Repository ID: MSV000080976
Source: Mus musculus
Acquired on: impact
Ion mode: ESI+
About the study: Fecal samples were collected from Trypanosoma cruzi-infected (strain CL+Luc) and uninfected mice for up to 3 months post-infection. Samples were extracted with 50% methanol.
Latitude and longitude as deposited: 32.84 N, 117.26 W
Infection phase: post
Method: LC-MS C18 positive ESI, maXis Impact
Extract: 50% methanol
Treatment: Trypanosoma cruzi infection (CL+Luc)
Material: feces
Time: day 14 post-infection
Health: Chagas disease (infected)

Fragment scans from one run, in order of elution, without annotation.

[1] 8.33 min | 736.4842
strong (>30%): 736.4808
medium (5-30%): 117.0956
weak (<5%): 99.0842 103.0433 115.0777 157.1101 157.1248 175.1369 186.1281 215.1486 233.1772 255.1631 389.2556 447.2950 505.3310 579.3331 637.3711 695.4174

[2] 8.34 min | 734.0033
strong (>30%): 115.0792 117.0953 175.1358 233.1782 579.3390 695.4164 730.4917
medium (5-30%): 87.0490 108.0920 157.1058 157.1274 186.1275 313.2054 389.2532 405.2084 463.2518 637.3742 730.9906

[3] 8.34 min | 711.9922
strong (>30%): 117.0954 157.1272 175.1369 233.1783 313.2030 447.2975 709.4427
medium (5-30%): 87.0476 103.0449 115.0779 331.2144 389.2507 535.3073 593.3554 651.3939 685.4635 708.4767 710.4375

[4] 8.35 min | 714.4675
strong (>30%): 714.4672
medium (5-30%): 117.0947 175.1362
weak (<5%): 99.0854 115.0794 157.1060 186.1286 233.1761 306.2868 361.1837 389.2530 447.2949 477.2693 505.3416 593.3531 651.3931 685.4660 709.4446

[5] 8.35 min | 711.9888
strong (>30%): 103.0447 115.0801 117.0947 157.1093 157.1282 175.1373 186.1295 205.1105 233.1786 361.1892 419.2245 477.2711 535.3180 593.3534 708.4738 709.4374 710.4368
medium (5-30%): 708.7877

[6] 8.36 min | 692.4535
strong (>30%): 692.4545
medium (5-30%): 117.0940
weak (<5%): 99.0839 103.0422 108.0895 157.1059 175.1367 233.1791 313.2009 331.2101 389.2582 433.2416 447.2971 491.2860 549.3312 607.3671 663.4567 665.4063

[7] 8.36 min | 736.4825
strong (>30%): 736.4811
medium (5-30%): 117.0954 175.1378
weak (<5%): 81.0360 99.0829 131.0761 133.0915 157.1083 186.1299 233.1774 291.2177 313.2050 389.2611 405.2127 447.2891 521.2949 637.3848 695.4127

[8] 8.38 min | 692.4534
strong (>30%): 692.4529
medium (5-30%): 117.0954
weak (<5%): 103.0434 157.1258 175.1380 186.1310 233.1750 255.1601 313.2054 375.2010 389.2535 433.2413 447.2930 491.2838 549.3278 607.3655 663.4612 665.4094

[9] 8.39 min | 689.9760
strong (>30%): 103.0434 117.0947 175.1371 447.2937 491.2837 686.4611
medium (5-30%): 115.0801 157.1199 186.1284 233.1775 313.1992 375.2068 389.2488 433.2394 549.3306 607.3719 663.9515 665.4150

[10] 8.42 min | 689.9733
strong (>30%): 117.0946 175.1375 233.1786 433.2457 447.2892 491.2801 549.3292 686.4638 686.9617
medium (5-30%): 99.0848 133.0888 157.1092 186.1291 313.2051 331.2153 375.2014 663.4510 663.9560

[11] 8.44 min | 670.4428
strong (>30%): 670.4398
weak (<5%): 81.0357 99.0850 115.0776 117.0953 157.1076 175.1349 186.1301 233.1808 389.2133 389.2483 447.2583 447.2925 505.2971 610.4053 621.3837 641.4441 641.9413

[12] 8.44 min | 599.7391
strong (>30%): 87.0484 89.0639 115.0799 117.0944 133.0899 175.1365 313.2014 371.2438 389.2587 429.2777 447.2946 448.3003 505.3383 563.3779 597.0372 597.3589
medium (5-30%): 188.1062 513.3170

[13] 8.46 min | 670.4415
strong (>30%): 670.4402
weak (<5%): 117.0594 117.0945 157.1072 175.1362 186.1269 233.1808 313.2042 389.2153 389.2497 390.2571 447.2561 447.2928 505.3264 563.3402 621.3954 641.4380 641.9484

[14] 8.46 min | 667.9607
strong (>30%): 117.0949 175.1365 641.4343 664.7646 665.1013 665.4394 665.7612
medium (5-30%): 115.0814 117.0586 157.1284 389.2209 389.2527 447.2585 447.2965 505.3049 641.9362 664.4562 666.1063

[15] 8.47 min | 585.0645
strong (>30%): 117.0947 133.0891 166.0935 175.1368 177.1171 186.1289 313.1999 331.2103 346.1946 375.2194 389.2514 437.2420 447.2962 505.3356 520.8229 553.3217 581.7056 583.3928

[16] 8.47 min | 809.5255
strong (>30%): 809.5269
medium (5-30%): 117.0954 175.1360
weak (<5%): 87.0477 99.0853 115.0801 157.1065 157.1271 180.0919 186.1290 233.1797 377.1777 389.2553 435.2177 493.2620 609.3445 667.3864 783.4728

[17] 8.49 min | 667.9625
strong (>30%): 117.0950 175.1363 664.4579 664.7647 665.0958 665.4310 665.7688
medium (5-30%): 233.1753 313.2045 389.2556 447.2606 505.2981 563.3409 610.0697 621.3872 641.4366 641.9344 664.9551

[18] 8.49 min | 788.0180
strong (>30%): 788.0151
medium (5-30%): 117.0946 175.1365
weak (<5%): 99.0835 157.1272 186.1276 215.1496 233.1760 313.2005 389.2564 391.1917 447.2984 449.2383 505.3388 507.2797 565.3255 681.4082 739.4474

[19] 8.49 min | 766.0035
strong (>30%): 766.0018
medium (5-30%): 117.0940 175.1372
weak (<5%): 87.0498 108.0899 157.1069 186.1273 233.1762 313.2020 331.2120 389.2560 405.2186 447.2961 521.2987 637.3735 695.4188 753.4628 764.1973

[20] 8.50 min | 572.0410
strong (>30%): 572.0383
medium (5-30%): 87.0495 99.0847 117.0957 133.0898 157.1216 233.1750 313.2051 331.2162 371.2434 389.2560 393.2146 407.1887 505.3311 509.2939 556.3538 567.3344 569.3559

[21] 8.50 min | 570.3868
strong (>30%): 117.0971 175.1347 389.2560 393.2145 447.2937 505.3431 567.0208 567.3540
medium (5-30%): 255.1586 382.2245 411.7517 440.2719 560.9125 563.3767 568.3648

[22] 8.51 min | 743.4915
strong (>30%): 743.4897
medium (5-30%): 117.0952 175.1358
weak (<5%): 87.0493 99.0846 157.1072 157.1256 186.1275 233.1778 313.2025 389.2549 419.2307 447.2952 477.2644 535.3091 593.3547 651.3986 709.4340

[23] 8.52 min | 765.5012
strong (>30%): 765.5029
medium (5-30%): 117.0955 175.1381
weak (<5%): 99.0847 103.0439 157.1094 186.1274 233.1785 313.2005 389.2560 405.2151 447.2950 505.3391 521.2968 579.3336 637.3708 695.4178 753.4647

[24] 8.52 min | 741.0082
strong (>30%): 117.0947 157.1084 157.1264 175.1359 186.1271 233.1763 313.2021 389.2552 419.2273 447.2934 505.3362 651.3937 709.4321 737.4930
medium (5-30%): 99.0842 477.2681 535.3098 593.3544

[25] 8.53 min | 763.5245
strong (>30%): 99.0852 103.0448 117.0950 157.1095 157.1269 175.1366 233.1793 447.2979
medium (5-30%): 87.0474 313.2029 371.2370 389.2578 405.2130 505.3398 579.3310 637.3819 695.4240 753.4654

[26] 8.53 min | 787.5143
strong (>30%): 787.5166
medium (5-30%): 117.0949 157.1071 175.1359
weak (<5%): 87.0484 103.0447 108.0908 115.0797 131.0747 157.1262 186.1263 233.1803 313.2009 447.2946 505.3391 563.3769 681.4019 784.5012

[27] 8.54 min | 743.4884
strong (>30%): 743.4883
medium (5-30%): 117.0950 175.1362
weak (<5%): 99.0856 103.0449 157.1079 186.1287 233.1781 361.1904 389.2558 419.2290 447.2958 477.2672 505.3419 535.3119 593.3589 651.3956 709.4323

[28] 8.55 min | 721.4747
strong (>30%): 721.4759
medium (5-30%): 117.0960
weak (<5%): 103.0451 108.0900 157.1060 175.1376 186.1270 233.1783 331.2095 371.2462 375.1989 389.2553 447.2935 505.3408 549.3295 607.3693 665.4050 718.4532

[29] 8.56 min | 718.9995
strong (>30%): 87.0487 103.0432 117.0957 157.1251 175.1383 186.1269 233.1787 313.2011 375.2034 389.2537 433.2410 447.3002 491.2858 549.3198 607.3689 665.4057 692.4828 715.4741

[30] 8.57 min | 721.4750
strong (>30%): 721.4745
medium (5-30%): 117.0949 175.1367
weak (<5%): 99.0838 103.0432 157.1060 157.1267 233.1773 375.1998 389.2558 433.2399 447.2951 491.2815 505.3379 549.3276 607.3668 665.4113 718.4667

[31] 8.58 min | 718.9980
strong (>30%): 99.0845 103.0446 117.0947 157.1254 175.1368 186.1262 233.1788 331.2096 375.2003 389.2528 433.2438 447.2923 491.2874 549.3261 607.3578 665.4119 692.4678 715.9875

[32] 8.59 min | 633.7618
strong (>30%): 99.0846 117.0940 133.0890 175.1341 233.1763 313.1997 331.2119 389.2522 447.2959 505.3348 525.2895 563.3775 583.3283 621.4211
medium (5-30%): 89.0645 115.0784 157.1268 506.3374

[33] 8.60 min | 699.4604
strong (>30%): 699.4606
medium (5-30%): 117.0955 175.1339 697.4227
weak (<5%): 99.0837 133.0900 186.1266 233.1749 447.2919 461.2831 505.3017 563.3409 621.3801 639.7623 670.4537 696.4371 697.0811 697.7554

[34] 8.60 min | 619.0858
strong (>30%): 99.0831 115.0782 117.0939 133.0887 233.1759 313.1989 389.2525 426.2571 447.2946 505.3424 513.3174 539.3013 597.3409 616.0521
medium (5-30%): 87.0485 89.0647 177.1113 455.2791

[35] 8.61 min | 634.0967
strong (>30%): 99.0838 117.0929 133.0893 175.1371 233.1781 389.2527 447.2950 448.3000 505.3356 563.3805 564.3833 583.3287 621.4163 630.7395
medium (5-30%): 87.0484 115.0789 157.1261 331.2090

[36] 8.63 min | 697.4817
strong (>30%): 99.0855 115.0791 117.0604 117.0946 133.0909 157.1080 175.1365 233.1784 389.2218 447.2593 505.3026 563.3384 621.3850 670.4683 670.9633 695.4504
medium (5-30%): 331.2073 679.4247

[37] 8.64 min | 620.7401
strong (>30%): 620.7390
medium (5-30%): 89.0647 99.0843 115.0788 117.0950 177.1132 313.2022 319.2267 321.2435 331.2163 389.2539 447.2894 484.2969 505.3352 539.3093 571.3573 597.3388 619.0402

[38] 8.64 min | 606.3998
strong (>30%): 606.3948
medium (5-30%): 99.0838 117.0947 133.0909 175.1364 331.2082 369.3495 371.2405 389.2539 437.2327 447.2987 505.3337 553.3176 603.4079
weak (<5%): 313.1964 404.2377 448.2954 604.3646

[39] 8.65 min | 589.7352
strong (>30%): 115.0796 117.0939 175.1359 313.2010 371.2411 382.2320 389.2555 393.2084 447.2918 498.3109 505.3369 587.3826
medium (5-30%): 99.0826 331.2105 451.2511 506.3437 527.3294 587.5421

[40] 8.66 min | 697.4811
strong (>30%): 87.0484 117.0588 117.0944 133.0897 157.1069 157.1265 175.1347 186.1265 233.1763 389.2133 389.2503 447.2641 447.2936 505.3060 563.3416 563.3702 670.4494 679.4387

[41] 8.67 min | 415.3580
strong (>30%): 151.0791
medium (5-30%): 123.0842 152.0830 177.0927 191.1098 205.1230

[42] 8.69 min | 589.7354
strong (>30%): 115.0812 117.0949 133.0901 175.1359 177.1143 371.2405 389.2555 393.2118 440.2664 447.2943 498.3055 505.3346 563.3784 567.3405 586.3793 586.7145 587.3749
medium (5-30%): 89.0647

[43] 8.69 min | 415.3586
strong (>30%): 151.0792
medium (5-30%): 123.0854 152.0833 191.1099 205.1214
weak (<5%): 165.0949 177.0953 192.1135

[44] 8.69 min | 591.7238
strong (>30%): 591.7201
medium (5-30%): 115.0807 117.0955 313.2031 331.2111 389.2520 393.2084 447.2954 469.2893 487.3244 505.3381 527.3317 563.3680 567.3235 588.6324 589.6772
weak (<5%): 233.1825 448.2941

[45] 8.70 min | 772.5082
strong (>30%): 772.5082
medium (5-30%): 117.0954
weak (<5%): 99.0848 103.0425 157.1094 157.1259 175.1359 186.1294 233.1783 313.2032 389.2539 419.2325 447.2964 593.3494 621.4199 651.3909 709.4338 767.4880

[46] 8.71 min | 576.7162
strong (>30%): 576.7126
medium (5-30%): 117.0964 133.0907 175.1366 313.2000 389.2523 447.2907 505.3328 523.3075 563.3632 574.6953
weak (<5%): 87.0475 177.1181 331.2058 349.1910 418.2596 433.2729 573.3716

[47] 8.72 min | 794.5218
strong (>30%): 794.5225
medium (5-30%): 117.0943 157.1266 175.1380 389.2540
weak (<5%): 87.0492 99.0864 103.0426 157.1098 186.1284 233.1798 405.2097 447.2955 463.2538 521.2968 695.4171 753.4662 791.5085

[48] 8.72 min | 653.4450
strong (>30%): 89.0641 117.0943 133.0893 157.1249 175.1357 177.1170 233.1794 255.1582 313.2021 371.2408 389.2534 447.2945 563.3821 595.3925 595.7332 637.4142 650.0855 650.4263

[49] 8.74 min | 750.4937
strong (>30%): 750.4951
medium (5-30%): 117.0951 747.4858 747.8188 748.1569
weak (<5%): 103.0433 157.1076 175.1373 186.1272 233.1778 389.2551 433.2441 447.2977 491.2801 549.3245 607.3637 723.4541 748.4901

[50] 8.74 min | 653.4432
strong (>30%): 117.0953 131.0740 133.0892 157.1272 166.0985 175.1352 177.1156 221.1423 313.2001 389.2527 447.3007 477.2988 505.3311 583.3324 595.3942 621.4169 641.3762 651.4286

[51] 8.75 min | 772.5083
strong (>30%): 772.5100
medium (5-30%): 117.0946 175.1363 447.2965
weak (<5%): 99.0846 157.1275 186.1285 233.1751 291.2172 313.2024 361.1857 371.2440 389.2530 505.3348 535.3190 651.3993 709.4379 767.4782

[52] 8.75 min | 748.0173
strong (>30%): 117.0958 175.1353 744.8462 745.1816 745.5150
medium (5-30%): 99.0862 103.0434 115.0775 157.1262 186.1286 375.2015 389.2512 433.2444 447.2984 491.2842 549.3258 745.8526 746.1832

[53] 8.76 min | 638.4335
strong (>30%): 87.0464 89.0649 99.0837 103.0432 115.0808 117.0941 133.0885 175.1374 313.2019 331.2130 389.2579 447.2942 481.2625 505.3360 563.3812 635.3981
medium (5-30%): 157.1087 621.4215

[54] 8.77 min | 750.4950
strong (>30%): 750.4945
medium (5-30%): 117.0950 747.4871 747.8179 748.1500
weak (<5%): 99.0846 157.1263 175.1360 233.1796 313.1992 389.2531 447.2961 491.2886 549.3315 665.4154 723.4465 748.4893 748.8259

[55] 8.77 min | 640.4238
strong (>30%): 640.4187
medium (5-30%): 99.0839 117.0949 133.0896 175.1369 233.1791 331.2082 389.2501 447.2951 481.2641 505.3351 563.3774 597.3488 637.3970 637.4340 637.9323 638.3807 638.7219

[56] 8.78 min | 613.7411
strong (>30%): 610.7320 611.0671 611.4022
medium (5-30%): 87.0487 103.0438 117.0946 133.0904 175.1369 233.1778 331.2093 389.2506 407.1859 447.2943 505.3004 505.3347 610.3859 611.7386 612.0760

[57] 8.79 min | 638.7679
strong (>30%): 99.0855 117.0955 133.0899 175.1368 389.2531 447.2924 505.3377 563.3762 597.3516
medium (5-30%): 87.0481 115.0797 177.1165 331.2132 484.2955 539.3110 542.3409 621.4200 635.4107

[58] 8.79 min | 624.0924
strong (>30%): 99.0866 117.0943 133.0891 157.1267 175.1366 177.1157 233.1786 313.2024 331.2117 389.2553 447.2945 505.3366 563.3787 611.3600 621.0726 621.4276 622.0304
medium (5-30%): 89.0630

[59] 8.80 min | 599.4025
strong (>30%): 389.2527 596.0583 596.3912 596.7281
medium (5-30%): 99.0858 117.0945 157.1100 175.1374 233.1770 313.1997 421.2037 447.2917 505.3355 512.3111 537.2855 595.3345 597.0629 597.4115

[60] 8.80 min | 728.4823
strong (>30%): 728.4826
medium (5-30%): 117.0943 175.1373
weak (<5%): 87.0490 99.0844 115.0793 157.1065 186.1280 233.1805 389.2544 447.2571 447.2937 505.3007 563.3407 563.3791 621.3783 679.4341 703.4575

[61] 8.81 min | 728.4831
strong (>30%): 728.4819
medium (5-30%): 117.0950
weak (<5%): 87.0477 99.0843 157.1072 157.1258 175.1364 186.1286 233.1805 313.2017 331.2098 389.2528 447.2605 447.2897 505.3279 621.3907 679.4268 699.4829

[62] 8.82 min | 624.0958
strong (>30%): 99.0844 115.0796 117.0939 133.0906 175.1364 313.2018 371.2423 389.2506 437.2385 447.2960 448.3023 462.2758 505.3353 520.3221 563.3812 620.7365 621.4173 622.0326

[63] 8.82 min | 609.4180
strong (>30%): 117.0946 133.0886 175.1366 177.1165 313.2004 389.2529 393.2110 445.2809 447.2982 451.2541 505.3351 506.3415 527.3332 563.3720 567.3357 606.3919
medium (5-30%): 99.0842 371.2434

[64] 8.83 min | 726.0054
strong (>30%): 99.0855 108.0888 115.0796 117.0945 157.1249 175.1357 233.1794 389.2191 389.2528 447.2582 447.2928 505.2952 505.3313 563.3427 621.3864 679.4222 722.4982 722.7927

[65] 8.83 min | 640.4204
strong (>30%): 640.4208
medium (5-30%): 117.0949 133.0894 175.1363 331.2133 389.2526 447.2929 481.2612 506.3434 563.3782 571.3553 621.4218 637.4214 637.6810 638.1866 638.3835 638.7171
weak (<5%): 99.0835

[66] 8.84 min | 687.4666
strong (>30%): 115.0783 117.0940 133.0911 157.1253 175.1348 177.1163 233.1796 363.1999 389.2530 449.2700 507.3118 629.4135 629.7562 653.4113 684.4484 684.9526 685.2107 685.4493

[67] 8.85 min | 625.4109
strong (>30%): 625.4089
medium (5-30%): 89.0644 117.0938 133.0886 175.1373 233.1812 331.2147 389.2549 447.2901 505.3326 563.3762 611.3647 621.4176 622.0294 623.0474 623.3514 623.7100
weak (<5%): 612.3692

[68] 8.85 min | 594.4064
strong (>30%): 117.0956 175.1358 177.1166 233.1810 313.2003 331.2059 349.1855 371.2405 389.2529 407.2257 447.2921 505.3426 563.3698 591.3837 591.7216 592.3828
medium (5-30%): 133.0863 591.0466

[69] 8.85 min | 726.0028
strong (>30%): 115.0802 117.0947 157.1264 175.1368 233.1779 389.2557 447.2878 505.3016 563.3415 679.4232 699.9801 703.7963 722.4884 722.7906 722.9988
medium (5-30%): 87.0480 157.1065 389.2134

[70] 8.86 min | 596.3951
strong (>30%): 596.3933
medium (5-30%): 117.0952 133.0898 175.1357 313.2020 331.2121 389.2505 447.2886 505.3299 581.3518 593.3786
weak (<5%): 89.0634 99.0835 407.2292 418.2559 476.2990 506.3352 523.3147

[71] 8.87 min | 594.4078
strong (>30%): 117.0939 133.0897 175.1385 233.1773 313.2036 331.2095 349.1841 371.2418 389.2526 407.2266 418.2599 447.2909 505.3321 523.3102 563.3761 581.3514 591.3849 591.8788

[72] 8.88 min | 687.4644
strong (>30%): 117.0954 133.0909 175.1377 177.1169 447.2927 629.4224
medium (5-30%): 89.0617 99.0843 157.1240 166.0914 233.1746 505.3299 629.7585 630.0825 681.4438 684.4448 685.3914 685.4526

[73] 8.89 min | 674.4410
strong (>30%): 670.9590 671.4626 674.4428
medium (5-30%): 99.0854 117.0947 133.0909 157.1261 175.1366 177.1169 447.2896 637.4144 641.4303 670.4613 671.7505 671.9536 672.4064 672.4612 672.7443

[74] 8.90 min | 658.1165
strong (>30%): 87.0471 99.0844 115.0800 117.0945 133.0893 144.0821 157.1272 175.1369 177.1165 389.2490 447.2938 563.3737 637.4167 654.7557 655.1000 655.4301
medium (5-30%): 505.3352 600.4137
